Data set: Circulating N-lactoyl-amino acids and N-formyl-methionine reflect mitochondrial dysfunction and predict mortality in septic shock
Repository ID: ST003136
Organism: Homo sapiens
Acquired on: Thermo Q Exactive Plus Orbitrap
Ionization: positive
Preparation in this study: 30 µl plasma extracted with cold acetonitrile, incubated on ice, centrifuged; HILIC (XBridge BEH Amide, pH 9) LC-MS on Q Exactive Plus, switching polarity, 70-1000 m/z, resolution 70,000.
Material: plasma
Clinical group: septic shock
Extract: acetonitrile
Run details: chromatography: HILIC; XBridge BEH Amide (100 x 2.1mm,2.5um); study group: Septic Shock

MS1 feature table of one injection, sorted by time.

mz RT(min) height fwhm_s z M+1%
572.780 5.49 1.8e5 8 - -
514.872 5.49 1.7e5 10 - -
589.748 5.49 1.6e5 7 - -
83.222 5.49 1.5e5 10 - -
650.786 5.49 1.4e5 6 - -
310.847 5.49 1.4e5 13 - -
230.079 5.49 1.4e5 5 - -
708.827 5.49 1.3e5 6 - -
855.653 5.49 1.2e5 5 - -
74.083 5.49 9.0e4 5 - -
392.967 5.49 8.0e4 6 - -
138.933 5.50 3.0e5 9 - -
265.035 5.50 3.0e5 6 - -
94.926 5.50 2.4e5 13 - -
469.027 5.50 2.3e5 5 - -
109.917 5.50 2.3e5 16 - -
315.879 5.50 1.4e5 6 - -
182.888 5.50 1.1e5 12 - -
795.760 5.50 1.1e5 6 - -
132.066 5.52 8.0e5 7 - -
657.851 5.52 6.9e5 7 - -
207.977 5.52 4.9e5 6 - -
518.874 5.52 2.8e5 7 - -
136.888 5.52 2.5e5 13 - -
854.814 5.52 2.0e5 5 - -
798.771 5.52 1.8e5 6 - -
567.004 5.52 1.7e5 5 - -
189.123 5.52 1.6e5 5 - -
700.795 5.52 1.5e5 6 - -
515.864 5.52 1.4e5 6 - -
891.738 5.52 1.4e5 6 - -
359.845 5.52 1.3e5 5 - -
856.814 5.52 1.2e5 5 - -
504.822 5.52 9.8e4 7 - -
79.925 5.52 9.4e4 14 - -
588.811 5.52 7.3e4 6 - -
176.902 5.52 6.3e4 15 - -
396.967 5.54 1.1e6 5 - -
298.990 5.54 1.1e6 6 - -
687.887 5.54 9.8e5 5 - -
319.910 5.54 9.2e5 7 - -
589.911 5.54 9.2e5 5 - -
404.865 5.54 8.7e5 7 - -
464.905 5.54 8.3e5 6 - -
224.943 5.54 8.2e5 7 - -
138.919 5.54 6.6e5 19 - -
690.897 5.54 6.0e5 6 - -
491.934 5.54 6.0e5 5 - -
401.855 5.54 5.8e5 7 - -
592.921 5.54 5.4e5 5 - -
390.947 5.54 5.3e5 5 - -
292.970 5.54 5.1e5 5 - -
77.927 5.54 4.7e5 15 - -
221.933 5.54 4.7e5 6 - -
756.838 5.54 4.1e5 7 - -
494.944 5.54 3.9e5 5 - -
324.918 5.54 3.8e5 6 - -
366.911 5.54 3.8e5 6 - -
499.832 5.54 3.6e5 6 - -
684.878 5.54 3.6e5 5 - -
689.887 5.54 3.6e5 5 - -
591.909 5.54 3.5e5 5 - -
297.978 5.54 3.4e5 6 - -
395.954 5.54 3.4e5 6 - -
796.773 5.54 3.3e5 5 - -
698.796 5.54 3.2e5 6 - -
321.908 5.54 3.2e5 5 - -
398.965 5.54 3.1e5 5 - -
368.926 5.54 3.1e5 7 - -
406.863 5.54 3.0e5 6 - -
303.879 5.54 3.0e5 5 - -
692.897 5.54 2.8e5 5 - -
660.838 5.54 2.7e5 7 - -
488.924 5.54 2.6e5 5 - -
562.862 5.54 2.5e5 6 - -
597.808 5.54 2.4e5 5 - -
172.973 5.54 2.4e5 6 - -
403.853 5.54 2.2e5 6 - -
793.763 5.54 2.1e5 6 - -
417.887 5.54 1.9e5 5 - -
600.819 5.54 1.9e5 7 - -
564.881 5.54 1.8e5 5 - -
594.919 5.54 1.6e5 5 - -
559.852 5.54 1.5e5 5 - -
406.845 5.54 1.4e5 5 - -
348.956 5.54 1.4e5 5 - -
365.916 5.54 1.4e5 5 - -
362.855 5.54 1.3e5 6 - -
504.840 5.54 1.3e5 7 - -
276.868 5.54 1.2e5 10 - -
368.908 5.54 7.4e4 5 - -
343.981 5.56 1.1e6 6 - -
502.842 5.56 4.4e5 6 - -
306.889 5.56 4.2e5 6 - -
441.958 5.56 3.1e5 6 - -
136.949 5.56 2.8e5 15 - -
363.900 5.56 2.7e5 6 - -
599.896 5.56 2.3e5 5 - -
79.990 5.56 2.0e5 15 - -
539.935 5.56 1.7e5 5 - -
96.925 5.56 1.6e5 15 - -
136.954 5.56 1.5e5 13 - -
390.858 5.56 1.5e5 13 - -
248.963 5.56 9.6e4 5 - -
121.916 5.56 8.2e4 10 - -
152.022 5.58 1.0e6 6 - -
403.942 5.58 6.3e5 5 - -
308.984 5.58 4.8e5 5 - -
307.963 5.58 4.3e5 5 - -
213.005 5.58 4.1e5 5 - -
245.944 5.58 3.6e5 6 - -
155.041 5.58 3.3e5 5 - -
501.919 5.58 2.9e5 6 - -
98.926 5.58 1.9e5 17 - -
133.074 5.58 1.6e5 7 - -
241.095 5.60 2.3e5 6 - -
155.082 5.60 9.9e4 6 - -
203.139 5.62 2.2e5 7 - -
136.925 5.62 1.2e5 15 - -
298.045 5.64 6.6e5 5 - -
178.951 5.64 5.1e5 6 - -
309.100 5.64 4.1e5 5 - -
412.764 5.64 3.6e5 7 - -
632.760 5.64 3.0e5 5 - -
276.927 5.64 2.1e5 5 - -
179.877 5.64 1.7e5 16 - -
201.066 5.64 1.2e5 6 - -
476.762 5.64 1.2e5 6 - -
534.785 5.64 1.0e5 6 - -
672.695 5.64 8.8e4 5 - -
314.787 5.66 9.3e5 6 - -
232.842 5.66 7.6e5 7 - -
276.831 5.66 5.7e5 7 - -
74.060 5.66 4.9e5 4 - -
197.975 5.66 4.5e5 5 - -
376.787 5.66 4.4e5 6 - -
210.122 5.66 3.9e5 6 - -
293.954 5.66 3.1e5 5 - -
414.743 5.66 2.5e5 5 - -
234.840 5.66 2.3e5 6 - -
474.764 5.66 2.2e5 7 - -
378.785 5.66 1.8e5 6 - -
278.830 5.66 1.7e5 7 - -
414.762 5.66 1.6e5 7 - -
175.108 5.66 1.6e5 5 - -
288.075 5.66 1.5e5 5 - -
572.741 5.66 1.5e5 6 - -
91.054 5.66 7.9e4 6 - -
128.107 5.66 6.9e4 7 - -
172.166 5.68 7.6e5 5 - -
355.011 5.68 6.1e5 5 - -
233.933 5.68 4.4e5 4 - -
316.785 5.68 4.0e5 6 - -
294.100 5.68 3.6e5 6 - -
246.237 5.68 3.4e5 5 - -
111.148 5.68 3.4e5 5 - -
370.753 5.68 2.3e5 5 - -
476.743 5.68 2.3e5 5 - -
124.087 5.68 2.1e5 10 - -
391.284 5.68 1.0e5 5 - -
81.045 5.68 9.6e4 10 - -
111.055 5.68 9.5e4 8 - -
116.107 5.68 9.4e4 5 - -
83.060 5.70 9.3e5 4 - -
114.066 5.70 5.8e5 33 - -
118.086 5.70 3.9e5 7 - -
144.102 5.70 3.8e5 7 - -
103.039 5.70 2.2e5 5 - -
172.071 5.70 9.9e4 6 - -
188.176 5.70 9.9e4 7 - -
104.071 5.70 9.2e4 8 - -
330.139 5.70 8.9e4 7 - -
154.162 5.72 1.0e6 5 - -
274.910 5.72 5.8e5 7 - -
414.897 5.72 4.0e5 5 - -
337.035 5.74 1.2e6 3 - -
266.097 5.74 1.1e6 5 - -
294.235 5.74 1.1e6 3 - -
125.021 5.74 1.1e6 5 - -
636.945 5.74 1.1e6 5 - -
137.029 5.74 1.1e6 7 - -
546.955 5.74 8.1e5 7 - -
122.964 5.74 7.8e5 5 - -
168.946 5.74 7.7e5 3 - -
291.127 5.74 7.4e5 6 - -
718.947 5.74 7.0e5 7 - -
246.032 5.74 6.3e5 3 - -
170.058 5.74 5.2e5 7 - -
357.156 5.74 4.8e5 7 - -
192.074 5.74 4.4e5 5 - -
282.071 5.74 3.1e5 5 - -
351.068 5.74 3.0e5 5 - -
410.038 5.74 2.8e5 6 - -
438.916 5.74 2.7e5 5 - -
309.976 5.76 1.1e6 6 - -
204.013 5.76 1.1e6 7 - -
244.005 5.76 9.1e5 6 - -
241.998 5.76 8.0e5 6 - -
134.019 5.76 7.7e5 7 - -
288.079 5.76 7.3e5 6 - -
78.046 5.76 6.5e5 7 - -
328.035 5.76 6.2e5 7 - -
206.076 5.76 5.8e5 5 - -
257.143 5.76 5.8e5 6 - -
370.082 5.76 5.7e5 6 - -
694.024 5.76 5.0e5 8 - -
534.975 5.76 4.7e5 8 - -
301.990 5.76 4.3e5 6 - -
616.977 5.76 4.3e5 8 - -
637.988 5.76 4.1e5 7 - -
858.992 5.76 3.8e5 5 - -
104.985 5.76 3.6e5 7 - -
628.958 5.76 3.5e5 14 - -
471.976 5.76 3.5e5 5 - -
722.941 5.76 3.1e5 10 - -
299.983 5.76 3.0e5 5 - -
298.025 5.76 2.8e5 8 - -
530.018 5.78 1.2e6 7 - -
366.012 5.78 1.2e6 6 - -
614.027 5.78 9.7e5 6 - -
307.970 5.78 8.9e5 7 - -
202.006 5.78 8.1e5 7 - -
612.021 5.78 6.2e5 6 - -
696.030 5.78 5.9e5 5 - -
391.980 5.78 5.8e5 6 - -
473.983 5.78 5.7e5 6 - -
75.444 5.78 5.3e5 5 - -
389.973 5.78 4.7e5 7 - -
555.985 5.78 4.5e5 6 - -
780.983 5.78 4.4e5 7 - -
553.980 5.78 4.3e5 6 - -
635.982 5.78 4.2e5 6 - -
535.497 5.78 4.1e5 8 - -
76.039 5.78 3.6e5 9 - -
776.026 5.78 3.4e5 6 - -
860.036 5.78 3.0e5 5 - -
629.481 5.78 1.9e5 7 - -
587.475 5.78 1.7e5 5 - -
776.989 5.79 5.3e5 8 - -
575.494 5.79 4.9e5 6 - -
576.498 5.79 4.5e5 6 - -
732.998 5.79 2.5e5 18 - -
657.979 5.79 2.4e5 7 - -
804.942 5.79 2.1e5 7 - -
614.984 5.79 2.1e5 9 - -
296.060 5.79 1.5e5 9 - -
569.041 5.81 1.2e6 7 - -
609.492 5.81 1.2e6 16 2 65
263.011 5.81 1.0e6 6 - -
345.014 5.81 9.9e5 7 - -
691.495 5.81 9.1e5 16 2 44
75.444 5.81 8.4e5 14 - -
651.044 5.81 8.3e5 6 - -
427.017 5.81 8.0e5 7 - -
351.024 5.81 7.9e5 33 - -
350.983 5.81 7.5e5 33 - -
433.035 5.81 6.7e5 21 - -
896.001 5.81 6.4e5 14 2 58
773.498 5.81 5.9e5 14 - -
219.047 5.81 5.6e5 6 - -
582.994 5.81 5.4e5 17 - -
84.556 5.81 4.5e5 11 - -
515.047 5.81 4.4e5 20 - -
961.465 5.81 4.3e5 10 - -
733.046 5.81 4.0e5 5 - -
78.106 5.81 3.9e5 10 - -
698.980 5.81 3.6e5 7 - -
534.493 5.81 3.6e5 6 - -
710.961 5.81 3.5e5 8 - -
593.002 5.81 3.5e5 5 - -
301.035 5.81 3.4e5 11 - -
646.998 5.81 3.1e5 8 - -
351.030 5.81 3.0e5 30 - -
966.022 5.81 2.6e5 16 - -
93.667 5.81 2.5e5 14 - -
884.522 5.81 2.5e5 8 - -
638.513 5.81 2.4e5 10 - -
246.951 5.81 2.1e5 10 - -
813.998 5.83 1.2e6 15 1 24
732.497 5.83 8.9e5 16 - -
720.015 5.83 7.4e5 9 - -
802.019 5.83 7.1e5 10 2 64
675.005 5.83 5.3e5 7 - -
128.948 5.83 5.1e5 8 - -
867.481 5.83 5.1e5 16 - -
937.003 5.83 5.0e5 13 2 82
510.999 5.83 4.9e5 6 - -
432.980 5.83 4.9e5 22 - -
814.499 5.83 4.8e5 10 2 59
428.996 5.83 4.5e5 7 - -
687.999 5.83 3.5e5 5 - -
673.026 5.83 3.5e5 6 - -
679.514 5.83 3.4e5 10 - -
605.997 5.83 3.4e5 5 - -
720.516 5.83 3.0e5 10 - -
105.000 5.83 2.8e5 8 - -
560.982 5.83 2.3e5 6 - -
856.002 5.83 2.0e5 15 - -
474.000 5.83 1.8e5 9 - -
418.988 5.85 9.2e5 33 - -
351.019 5.85 5.1e5 33 - -
244.954 5.85 4.4e5 24 - -
187.024 5.85 2.9e5 30 - -
925.522 5.85 2.0e5 9 - -
825.979 5.87 1.2e6 17 - -
878.960 5.87 9.8e5 15 - -
267.110 5.87 9.5e5 7 - -
854.999 5.87 9.4e5 10 2 54
172.980 5.87 8.8e5 36 - -
333.139 5.87 8.4e5 6 - -
228.022 5.87 7.8e5 34 - -
432.973 5.87 7.3e5 17 - -
907.982 5.87 6.4e5 15 2 76
960.964 5.87 6.1e5 8 - -
514.967 5.87 4.3e5 13 - -
978.002 5.87 3.8e5 9 - -
518.015 5.87 3.3e5 14 - -
350.972 5.87 3.2e5 20 - -
747.000 5.87 3.1e5 20 - -
555.000 5.87 2.6e5 17 - -
797.961 5.87 2.3e5 14 - -
336.985 5.89 1.0e6 33 - -
500.991 5.89 8.0e5 18 - -
268.975 5.89 7.7e5 22 - -
207.014 5.89 6.7e5 7 - -
186.981 5.89 4.6e5 13 - -
826.480 5.89 4.5e5 16 - -
989.984 5.89 4.4e5 13 - -
664.997 5.89 4.3e5 14 - -
884.020 5.89 4.0e5 15 - -
78.107 5.89 3.7e5 14 - -
745.997 5.89 3.5e5 7 - -
187.080 5.89 3.1e5 15 - -
135.003 5.89 2.9e5 36 - -
186.968 5.89 2.3e5 28 - -
146.016 5.89 2.1e5 7 - -
108.249 5.89 1.8e5 16 - -
461.010 5.91 1.2e6 7 - -
269.018 5.91 1.1e6 33 - -
625.016 5.91 1.0e6 6 - -
90.977 5.91 9.6e5 36 - -
707.019 5.91 9.2e5 6 - -
611.013 5.91 9.1e5 5 - -
570.012 5.91 8.8e5 6 - -
441.094 5.91 8.6e5 5 - -
543.013 5.91 8.5e5 6 - -
529.010 5.91 7.6e5 6 - -
581.991 5.91 7.2e5 6 - -
652.015 5.91 6.9e5 7 - -
847.064 5.91 6.6e5 7 - -
789.021 5.91 6.4e5 6 - -
540.990 5.91 6.3e5 5 - -
459.031 5.91 5.9e5 6 - -
663.996 5.91 5.8e5 6 - -
693.015 5.91 5.1e5 6 - -
377.028 5.91 4.9e5 6 - -
687.102 5.91 4.8e5 5 - -
871.025 5.91 4.8e5 5 - -
552.971 5.91 4.6e5 5 - -
638.011 5.91 4.4e5 15 - -
603.034 5.91 4.1e5 5 - -
499.989 5.91 4.1e5 6 - -
761.517 5.91 3.5e5 13 - -
371.020 5.91 3.3e5 6 - -
593.972 5.91 3.2e5 8 - -
622.994 5.91 3.2e5 7 - -
868.995 5.91 3.1e5 7 - -
675.975 5.91 3.1e5 7 - -
541.033 5.91 3.0e5 5 - -
634.974 5.91 3.0e5 7 - -
269.044 5.91 2.8e5 13 - -
722.037 5.91 2.8e5 6 - -
798.979 5.91 2.7e5 6 - -
564.994 5.91 2.7e5 9 - -
253.974 5.91 1.8e5 15 - -
96.329 5.91 1.5e5 11 - -
528.052 5.93 3.9e5 10 - -
253.015 5.93 3.7e5 6 - -
775.019 5.93 3.3e5 6 - -
640.034 5.93 3.1e5 7 - -
226.999 5.93 2.8e5 8 - -
101.071 5.93 2.7e5 9 - -
226.983 5.95 7.0e5 6 - -
110.071 5.95 6.0e5 8 - -
446.049 5.95 5.3e5 8 - -
104.981 5.95 4.0e5 32 - -
83.060 5.95 1.6e5 10 - -
314.020 5.97 1.0e6 7 - -
364.046 5.97 1.0e6 8 - -
128.948 5.97 8.3e5 10 - -
257.009 5.97 5.9e5 7 - -
396.022 5.97 4.2e5 5 - -
272.006 5.97 3.9e5 33 - -
610.055 5.97 3.8e5 7 - -
645.041 5.97 3.8e5 6 - -
337.981 5.97 3.4e5 6 - -
587.000 5.97 3.1e5 7 - -
504.997 5.97 2.7e5 7 - -
268.936 5.97 2.6e5 20 - -
304.026 5.97 2.3e5 10 - -
